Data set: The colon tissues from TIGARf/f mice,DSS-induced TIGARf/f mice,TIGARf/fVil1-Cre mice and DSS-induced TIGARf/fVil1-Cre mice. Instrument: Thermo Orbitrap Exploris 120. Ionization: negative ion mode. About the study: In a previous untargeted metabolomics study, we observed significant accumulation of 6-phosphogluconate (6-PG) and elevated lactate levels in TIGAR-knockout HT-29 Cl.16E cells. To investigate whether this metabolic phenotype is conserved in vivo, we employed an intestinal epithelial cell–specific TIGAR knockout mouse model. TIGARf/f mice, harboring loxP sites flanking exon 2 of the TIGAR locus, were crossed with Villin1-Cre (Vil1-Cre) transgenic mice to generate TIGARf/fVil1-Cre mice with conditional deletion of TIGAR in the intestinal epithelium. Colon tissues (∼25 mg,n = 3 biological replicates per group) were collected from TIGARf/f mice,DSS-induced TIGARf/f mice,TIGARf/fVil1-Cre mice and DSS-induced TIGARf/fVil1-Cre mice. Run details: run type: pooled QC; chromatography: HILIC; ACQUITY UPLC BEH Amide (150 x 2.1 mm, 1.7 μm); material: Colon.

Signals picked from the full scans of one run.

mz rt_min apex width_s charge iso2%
407.3274 5.57 1.4e5 2 - -
467.3488 5.57 1.4e5 3 1 -
598.9541 5.57 9.7e4 2 - -
752.8395 5.57 7.9e4 2 - -
696.9310 5.57 5.3e4 2 - -
737.5216 5.57 4.8e4 1 - -
535.8996 5.57 4.3e4 1 - -
794.9079 5.57 4.1e4 1 - -
418.0852 5.57 3.1e4 2 - -
481.3643 5.57 3.0e4 1 - -
474.8824 5.57 3.0e4 1 - -
494.9582 5.58 1.2e5 7 - -
965.7726 5.58 5.2e4 6 - -
692.8222 5.58 3.3e4 3 - -
984.7380 5.59 2.0e5 4 1 28
732.8760 5.59 1.5e5 4 - -
396.9810 5.59 7.7e4 8 - -
714.8639 5.59 6.9e4 5 - -
690.9133 5.59 6.3e4 6 - -
410.9079 5.59 5.6e4 3 - -
888.7660 5.59 4.6e4 4 - -
886.8648 5.59 3.4e4 5 - -
970.7790 5.59 3.2e4 4 - -
672.7967 5.59 3.0e4 4 - -
626.8273 5.59 2.9e4 4 - -
392.8794 5.59 2.9e4 5 - -
828.8124 5.60 2.4e5 3 1 60
634.8587 5.60 2.4e5 3 - -
453.8959 5.60 2.3e5 4 - -
551.8728 5.60 2.2e5 4 - -
604.8652 5.60 2.0e5 4 - -
706.8875 5.60 2.0e5 4 1 41
946.8021 5.60 1.9e5 3 - -
1021.7665 5.60 1.7e5 3 - -
886.7624 5.60 1.6e5 4 - -
622.8317 5.60 1.6e5 4 - -
923.7909 5.60 1.6e5 3 - -
426.8770 5.60 1.5e5 4 - -
902.8401 5.60 1.5e5 3 - -
818.7849 5.60 1.5e5 4 - -
